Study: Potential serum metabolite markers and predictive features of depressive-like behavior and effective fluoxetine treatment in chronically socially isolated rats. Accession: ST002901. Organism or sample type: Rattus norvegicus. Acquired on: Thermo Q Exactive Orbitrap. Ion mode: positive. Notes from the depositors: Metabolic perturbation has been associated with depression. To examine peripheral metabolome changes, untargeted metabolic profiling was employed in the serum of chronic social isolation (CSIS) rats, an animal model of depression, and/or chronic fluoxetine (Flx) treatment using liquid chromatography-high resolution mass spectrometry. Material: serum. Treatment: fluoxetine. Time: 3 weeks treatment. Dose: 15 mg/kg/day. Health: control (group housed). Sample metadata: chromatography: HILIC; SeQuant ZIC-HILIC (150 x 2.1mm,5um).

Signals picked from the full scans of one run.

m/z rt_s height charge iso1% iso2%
204.1339 953 4.7e5 - - -
205.1179 953 2.6e5 - - -
109.0758 953 2.4e5 - - -
171.0897 953 2.1e5 - - -
214.0558 953 1.7e5 - - -
126.1024 953 1.2e5 - - -
147.1125 953 9.6e4 - - -
110.0599 953 8.8e4 - - -
272.1597 953 6.2e4 - - -
164.9203 953 4.2e4 - - -
96.0676 953 4.2e4 - - -
238.0671 953 3.7e4 - - -
77.0700 953 3.4e4 - - -
239.1383 953 3.0e4 - - -
100.0789 953 2.7e4 - - -
246.1805 953 2.7e4 - - -
256.1748 953 2.2e4 - - -
152.9947 953 2.0e4 - - -
122.5470 953 1.9e4 - - -
192.0739 957 9.5e5 1 7 -
130.0861 957 6.4e5 - - -
74.0599 957 4.7e5 - - -
141.1132 957 3.6e5 - - -
119.1177 957 1.7e5 - - -
298.1364 957 1.6e5 - - -
144.1129 957 1.5e5 - - -
211.1161 957 1.1e5 - - -
125.0838 957 4.7e4 - - -
273.0401 957 4.1e4 - - -
81.0472 957 4.0e4 - - -
139.1227 957 2.9e4 - - -
113.9633 957 2.6e4 - - -
123.0913 957 2.5e4 - - -
152.0816 957 2.3e4 - - -
75.0555 957 2.3e4 - - -
109.0714 957 2.1e4 - - -
88.0755 960 1.1e6 - - -
114.0660 960 5.6e5 - - -
114.0912 960 2.5e5 - - -
208.1804 960 2.0e5 - - -
